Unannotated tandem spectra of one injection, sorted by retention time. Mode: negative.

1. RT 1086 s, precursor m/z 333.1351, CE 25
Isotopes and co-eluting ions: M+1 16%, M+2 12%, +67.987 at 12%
265.148 Th / 100
301.212 Th / 27
329.713 Th / 9
165.991 Th / 8
94.130 Th / 7

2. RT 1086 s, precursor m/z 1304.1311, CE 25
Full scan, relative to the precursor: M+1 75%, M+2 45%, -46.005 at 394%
231.436 Th / 100
98.269 Th / 80
96.603 Th / 77
650.413 Th / 76
260.168 Th / 70
77.793 Th / 67

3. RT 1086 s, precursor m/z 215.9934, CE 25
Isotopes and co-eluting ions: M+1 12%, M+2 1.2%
215.993 Th / 100
144.008 Th / 2

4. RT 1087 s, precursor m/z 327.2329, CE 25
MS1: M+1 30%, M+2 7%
327.229 Th / 100
301.220 Th / 97
283.242 Th / 73
75.007 Th / 29
224.155 Th / 17

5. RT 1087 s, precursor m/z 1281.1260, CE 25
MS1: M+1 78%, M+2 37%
301.231 Th / 100
1161.377 Th / 70
130.059 Th / 63
296.352 Th / 58
300.100 Th / 55

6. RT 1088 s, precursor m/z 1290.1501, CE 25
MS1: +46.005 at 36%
301.224 Th / 100
476.670 Th / 65
270.068 Th / 64
667.203 Th / 58
659.081 Th / 55
111.009 Th / 55

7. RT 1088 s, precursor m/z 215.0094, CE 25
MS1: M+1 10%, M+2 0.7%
215.009 Th / 100
182.859 Th / 1

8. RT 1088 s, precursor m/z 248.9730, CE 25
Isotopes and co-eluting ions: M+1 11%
248.973 Th / 100
112.985 Th / 2

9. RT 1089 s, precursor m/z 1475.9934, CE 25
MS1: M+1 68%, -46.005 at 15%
279.231 Th / 100
1475.992 Th / 41
227.244 Th / 39
301.221 Th / 32
78.958 Th / 30
415.224 Th / 27
152.995 Th / 26
723.485 Th / 24
1295.131 Th / 22
611.162 Th / 22
433.238 Th / 21
276.907 Th / 20
630.940 Th / 20
958.720 Th / 19
82.058 Th / 19
110.943 Th / 19
79.058 Th / 17

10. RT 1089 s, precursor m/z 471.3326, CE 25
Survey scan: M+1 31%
230.287 Th / 100
255.229 Th / 92
450.123 Th / 90
450.708 Th / 88
379.818 Th / 85
347.030 Th / 83

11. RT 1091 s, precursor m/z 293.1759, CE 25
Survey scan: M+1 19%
236.105 Th / 100
221.154 Th / 72
293.177 Th / 64
220.146 Th / 17
193.160 Th / 15
208.064 Th / 10
249.185 Th / 9
236.133 Th / 3
236.078 Th / 3
230.075 Th / 2
221.129 Th / 2

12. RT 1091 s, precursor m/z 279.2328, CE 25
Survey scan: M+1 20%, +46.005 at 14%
279.232 Th / 100
86.901 Th / 2

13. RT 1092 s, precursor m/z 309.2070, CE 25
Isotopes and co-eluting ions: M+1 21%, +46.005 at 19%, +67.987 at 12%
149.096 Th / 100
293.211 Th / 80
174.956 Th / 62
278.917 Th / 46
110.944 Th / 43
222.849 Th / 37
77.950 Th / 30

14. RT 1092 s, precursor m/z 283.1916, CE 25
265.182 Th / 100
221.190 Th / 76
239.201 Th / 58
110.939 Th / 40
123.832 Th / 37

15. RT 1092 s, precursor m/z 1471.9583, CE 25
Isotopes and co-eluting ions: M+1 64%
1471.951 Th / 100
279.233 Th / 72
415.228 Th / 44
1248.720 Th / 39
804.389 Th / 39
578.161 Th / 38
290.087 Th / 36
522.185 Th / 34
1079.978 Th / 34
390.725 Th / 31

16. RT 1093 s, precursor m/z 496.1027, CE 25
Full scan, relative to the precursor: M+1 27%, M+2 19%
458.127 Th / 100
496.107 Th / 75
460.128 Th / 67
301.236 Th / 33
224.849 Th / 19
222.850 Th / 18
275.000 Th / 14
92.864 Th / 13

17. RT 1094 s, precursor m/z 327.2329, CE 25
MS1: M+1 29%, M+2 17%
327.228 Th / 100
283.243 Th / 58
75.008 Th / 30
144.894 Th / 16
146.940 Th / 16
91.052 Th / 12

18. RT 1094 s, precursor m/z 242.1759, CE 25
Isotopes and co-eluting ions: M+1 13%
242.176 Th / 100
160.841 Th / 22
162.838 Th / 20
225.150 Th / 12
221.841 Th / 8
111.953 Th / 4
111.855 Th / 4

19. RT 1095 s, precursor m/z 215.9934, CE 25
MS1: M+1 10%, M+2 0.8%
215.993 Th / 100
144.008 Th / 2

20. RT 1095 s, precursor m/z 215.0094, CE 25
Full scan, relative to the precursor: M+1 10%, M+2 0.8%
215.009 Th / 100
182.859 Th / 2

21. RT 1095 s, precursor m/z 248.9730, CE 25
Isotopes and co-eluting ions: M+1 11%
248.973 Th / 100
112.985 Th / 3

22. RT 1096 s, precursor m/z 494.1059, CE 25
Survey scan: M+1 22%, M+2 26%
458.128 Th / 100
494.106 Th / 74
456.132 Th / 46
222.850 Th / 32
230.819 Th / 8
474.075 Th / 8
173.954 Th / 7
301.231 Th / 6

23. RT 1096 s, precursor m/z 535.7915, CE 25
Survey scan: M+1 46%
226.901 Th / 100
301.226 Th / 57
329.787 Th / 55
221.090 Th / 36
214.147 Th / 36
426.779 Th / 35
363.682 Th / 35

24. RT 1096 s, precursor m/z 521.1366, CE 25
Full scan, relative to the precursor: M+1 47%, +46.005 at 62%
479.087 Th / 100
461.077 Th / 60
301.213 Th / 50
311.876 Th / 41
279.748 Th / 39
118.980 Th / 35
157.131 Th / 32

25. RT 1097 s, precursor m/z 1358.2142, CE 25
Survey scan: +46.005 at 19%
301.204 Th / 100
961.343 Th / 51
97.052 Th / 49
1005.377 Th / 49
321.207 Th / 47
178.977 Th / 47
164.192 Th / 44
336.180 Th / 40

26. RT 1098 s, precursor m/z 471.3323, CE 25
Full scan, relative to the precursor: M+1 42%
227.162 Th / 100
113.023 Th / 63
301.239 Th / 56
98.010 Th / 50
154.846 Th / 49
346.037 Th / 47
168.039 Th / 46
360.399 Th / 44

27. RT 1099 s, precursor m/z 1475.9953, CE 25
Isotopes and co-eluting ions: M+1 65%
279.234 Th / 100
415.229 Th / 47
1475.987 Th / 41
228.793 Th / 37
152.995 Th / 30
110.942 Th / 24
264.151 Th / 22
723.507 Th / 22
228.876 Th / 18

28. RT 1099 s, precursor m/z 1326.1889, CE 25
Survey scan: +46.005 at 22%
1326.177 Th / 100
790.965 Th / 21
842.543 Th / 18
195.872 Th / 17
533.364 Th / 16
92.109 Th / 14

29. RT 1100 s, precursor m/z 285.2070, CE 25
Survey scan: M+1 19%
285.207 Th / 100
75.008 Th / 23

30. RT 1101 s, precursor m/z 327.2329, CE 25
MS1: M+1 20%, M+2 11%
283.242 Th / 100
229.156 Th / 70
101.138 Th / 39
98.014 Th / 38
240.229 Th / 36

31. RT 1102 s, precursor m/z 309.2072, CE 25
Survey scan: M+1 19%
149.096 Th / 100
293.213 Th / 57
174.956 Th / 42
222.850 Th / 37
75.008 Th / 29
78.920 Th / 27
144.901 Th / 24
231.212 Th / 21

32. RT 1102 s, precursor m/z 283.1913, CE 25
265.181 Th / 100
239.201 Th / 46
221.192 Th / 41
193.880 Th / 29

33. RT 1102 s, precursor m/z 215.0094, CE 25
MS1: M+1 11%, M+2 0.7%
215.009 Th / 100
182.859 Th / 1

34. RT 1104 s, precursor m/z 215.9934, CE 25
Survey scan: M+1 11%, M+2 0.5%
215.993 Th / 100
144.008 Th / 2
157.862 Th / 1
125.872 Th / 1

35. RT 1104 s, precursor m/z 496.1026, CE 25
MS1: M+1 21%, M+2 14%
458.131 Th / 100
460.127 Th / 91
496.103 Th / 76
301.235 Th / 26
222.850 Th / 24
224.845 Th / 12
136.078 Th / 11

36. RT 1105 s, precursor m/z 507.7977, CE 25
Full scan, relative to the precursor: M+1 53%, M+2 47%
105.865 Th / 100
148.162 Th / 99
474.206 Th / 96
122.777 Th / 89

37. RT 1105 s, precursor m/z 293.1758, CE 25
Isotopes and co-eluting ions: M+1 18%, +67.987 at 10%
236.105 Th / 100
293.178 Th / 76
221.154 Th / 65
193.159 Th / 17
220.146 Th / 15
208.065 Th / 15
249.186 Th / 8
236.133 Th / 3
236.077 Th / 3
229.764 Th / 3

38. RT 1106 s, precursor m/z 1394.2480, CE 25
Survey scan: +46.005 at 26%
1394.234 Th / 100
1185.928 Th / 14
498.060 Th / 14
322.383 Th / 14
810.224 Th / 13
209.926 Th / 12
393.734 Th / 12

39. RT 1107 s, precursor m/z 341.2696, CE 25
75.007 Th / 100
297.243 Th / 63
281.087 Th / 39
283.263 Th / 38
301.241 Th / 38
222.840 Th / 36
341.273 Th / 35
239.042 Th / 34
301.202 Th / 31
325.385 Th / 19
89.024 Th / 19

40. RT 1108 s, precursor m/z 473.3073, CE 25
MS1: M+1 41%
473.301 Th / 100
227.159 Th / 27
227.183 Th / 27
141.866 Th / 19
168.051 Th / 16
301.213 Th / 15
394.464 Th / 15

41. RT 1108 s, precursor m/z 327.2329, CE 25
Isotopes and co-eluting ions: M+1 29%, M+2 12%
283.243 Th / 100
75.008 Th / 32
269.212 Th / 24
110.932 Th / 24
210.886 Th / 19

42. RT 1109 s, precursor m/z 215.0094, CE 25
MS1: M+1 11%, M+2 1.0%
215.009 Th / 100
182.859 Th / 1

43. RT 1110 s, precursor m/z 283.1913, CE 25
265.181 Th / 100
221.189 Th / 72
239.201 Th / 59
129.888 Th / 49
214.069 Th / 45

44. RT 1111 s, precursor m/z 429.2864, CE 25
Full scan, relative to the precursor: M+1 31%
99.008 Th / 100
194.969 Th / 51
106.948 Th / 46
80.934 Th / 44
105.142 Th / 40

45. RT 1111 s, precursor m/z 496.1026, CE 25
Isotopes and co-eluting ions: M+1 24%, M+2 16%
458.129 Th / 100
460.128 Th / 76
496.103 Th / 75
301.220 Th / 21
222.851 Th / 20
197.239 Th / 9
369.704 Th / 9

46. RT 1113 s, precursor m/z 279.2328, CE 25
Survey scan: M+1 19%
279.233 Th / 100
194.049 Th / 3

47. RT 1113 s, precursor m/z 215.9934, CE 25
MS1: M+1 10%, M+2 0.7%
215.993 Th / 100
144.008 Th / 2
157.862 Th / 1
125.872 Th / 1

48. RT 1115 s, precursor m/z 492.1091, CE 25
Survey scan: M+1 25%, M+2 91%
456.132 Th / 100
492.109 Th / 47
220.853 Th / 24
384.467 Th / 2

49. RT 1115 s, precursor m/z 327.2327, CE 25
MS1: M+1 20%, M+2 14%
283.243 Th / 100
75.007 Th / 32
94.009 Th / 24

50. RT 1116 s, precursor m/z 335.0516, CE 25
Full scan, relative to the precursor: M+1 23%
265.049 Th / 100
335.050 Th / 87
244.824 Th / 25
231.261 Th / 22
168.055 Th / 18
161.932 Th / 17
163.158 Th / 16

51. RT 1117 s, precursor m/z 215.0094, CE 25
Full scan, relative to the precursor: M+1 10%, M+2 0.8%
215.009 Th / 100
182.859 Th / 1

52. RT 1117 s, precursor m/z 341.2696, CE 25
75.008 Th / 100
297.243 Th / 61
281.087 Th / 38
239.042 Th / 35
115.919 Th / 26
341.269 Th / 26
229.225 Th / 22
222.841 Th / 21
283.261 Th / 19

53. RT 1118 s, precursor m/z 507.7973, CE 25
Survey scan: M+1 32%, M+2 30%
403.784 Th / 100
203.823 Th / 98
342.100 Th / 92
78.088 Th / 90
188.988 Th / 89
108.090 Th / 88

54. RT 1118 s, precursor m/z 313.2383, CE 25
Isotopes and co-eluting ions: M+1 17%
75.008 Th / 100
313.238 Th / 55
255.232 Th / 35
301.231 Th / 15
269.210 Th / 12
151.052 Th / 4
121.964 Th / 4

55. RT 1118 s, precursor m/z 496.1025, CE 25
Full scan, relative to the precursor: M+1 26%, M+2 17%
458.129 Th / 100
460.128 Th / 79
496.103 Th / 78
222.850 Th / 23
224.848 Th / 15
301.205 Th / 15
174.172 Th / 10
278.777 Th / 9
168.060 Th / 9

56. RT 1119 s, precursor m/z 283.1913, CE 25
265.180 Th / 100
239.201 Th / 62
110.944 Th / 52
217.189 Th / 46
159.202 Th / 43
214.198 Th / 42

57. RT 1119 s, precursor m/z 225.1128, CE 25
225.113 Th / 100
178.834 Th / 46
192.890 Th / 32
99.925 Th / 30
164.895 Th / 28
163.887 Th / 27
181.122 Th / 23
207.104 Th / 17
181.086 Th / 16
148.900 Th / 16
132.957 Th / 11

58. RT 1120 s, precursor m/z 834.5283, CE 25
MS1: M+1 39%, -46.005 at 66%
301.217 Th / 100
283.264 Th / 79
303.233 Th / 58
766.536 Th / 52
747.503 Th / 34
666.411 Th / 34
110.940 Th / 31
442.896 Th / 30
265.904 Th / 30
144.905 Th / 25

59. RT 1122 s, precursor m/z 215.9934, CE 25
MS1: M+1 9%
215.993 Th / 100
144.008 Th / 2
157.862 Th / 1
125.872 Th / 1

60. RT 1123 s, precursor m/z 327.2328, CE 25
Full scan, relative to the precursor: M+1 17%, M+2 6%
327.229 Th / 100
283.243 Th / 41
301.210 Th / 28
75.008 Th / 17
269.211 Th / 16
182.165 Th / 15
300.888 Th / 15
195.120 Th / 13
174.201 Th / 13

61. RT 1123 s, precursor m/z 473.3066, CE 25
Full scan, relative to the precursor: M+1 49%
473.300 Th / 100
306.764 Th / 15
383.993 Th / 15
384.652 Th / 14
246.060 Th / 12

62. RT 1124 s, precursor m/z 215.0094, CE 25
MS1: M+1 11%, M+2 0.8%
215.009 Th / 100
182.859 Th / 1

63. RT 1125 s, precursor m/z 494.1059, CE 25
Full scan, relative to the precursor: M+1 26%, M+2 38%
458.129 Th / 100
494.105 Th / 65
456.132 Th / 43
222.850 Th / 25
220.852 Th / 9
227.105 Th / 7
301.212 Th / 5
390.281 Th / 4
301.286 Th / 4
458.202 Th / 4
110.935 Th / 3
278.791 Th / 3

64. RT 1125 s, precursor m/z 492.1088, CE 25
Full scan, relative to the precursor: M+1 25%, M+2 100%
456.132 Th / 100
492.109 Th / 54
220.853 Th / 21
456.059 Th / 4
237.081 Th / 3
174.092 Th / 2
176.187 Th / 2
304.130 Th / 2
446.882 Th / 2
171.886 Th / 2

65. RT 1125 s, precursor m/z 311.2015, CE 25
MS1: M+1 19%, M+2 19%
75.008 Th / 100
255.233 Th / 40
269.213 Th / 14
301.239 Th / 11
301.197 Th / 8
273.269 Th / 5
168.063 Th / 4

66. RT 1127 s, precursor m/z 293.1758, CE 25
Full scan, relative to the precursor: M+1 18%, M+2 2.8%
236.105 Th / 100
293.178 Th / 75
221.154 Th / 68
220.146 Th / 17
193.159 Th / 14
208.064 Th / 13
249.186 Th / 11
229.759 Th / 3
192.115 Th / 3

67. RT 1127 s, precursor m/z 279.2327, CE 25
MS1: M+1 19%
279.233 Th / 100
144.890 Th / 2

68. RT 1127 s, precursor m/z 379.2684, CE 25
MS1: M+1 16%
301.212 Th / 100
256.218 Th / 60
156.913 Th / 57
304.102 Th / 56
311.168 Th / 54
212.888 Th / 51

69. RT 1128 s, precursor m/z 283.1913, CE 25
239.202 Th / 100
265.180 Th / 90
163.112 Th / 82
90.025 Th / 54

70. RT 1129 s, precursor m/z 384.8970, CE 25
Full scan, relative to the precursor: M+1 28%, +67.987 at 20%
301.226 Th / 100
129.975 Th / 53
209.027 Th / 36
168.053 Th / 31
164.852 Th / 30
92.917 Th / 29

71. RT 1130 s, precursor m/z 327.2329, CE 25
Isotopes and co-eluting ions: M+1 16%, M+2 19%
283.243 Th / 100
75.008 Th / 45
301.208 Th / 44
255.233 Th / 32
105.134 Th / 32
154.870 Th / 29
193.928 Th / 28
200.944 Th / 28

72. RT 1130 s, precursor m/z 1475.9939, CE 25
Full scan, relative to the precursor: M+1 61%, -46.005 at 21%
279.233 Th / 100
301.224 Th / 47
1475.983 Th / 44
227.252 Th / 41
415.227 Th / 38
152.995 Th / 35
948.034 Th / 25
93.114 Th / 23
689.048 Th / 20
274.324 Th / 19
748.494 Th / 17

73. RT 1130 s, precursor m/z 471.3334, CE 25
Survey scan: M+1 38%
227.041 Th / 100
255.234 Th / 51
301.225 Th / 45
277.737 Th / 38
278.148 Th / 37
113.023 Th / 35
76.082 Th / 35
287.138 Th / 35
204.920 Th / 31
85.901 Th / 30

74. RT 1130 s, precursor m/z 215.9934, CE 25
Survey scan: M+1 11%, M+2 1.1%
215.993 Th / 100
144.008 Th / 2
157.862 Th / 1
125.872 Th / 1

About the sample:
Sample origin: Mus musculus
Acquired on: Thermo Q Exactive Plus Orbitrap
Genotype: wild type
Treatment: 24 h fasting then N-acetylcysteine
Material: liver
Method: negative mode, reversed phase C18
Time: 3 h NAC
Run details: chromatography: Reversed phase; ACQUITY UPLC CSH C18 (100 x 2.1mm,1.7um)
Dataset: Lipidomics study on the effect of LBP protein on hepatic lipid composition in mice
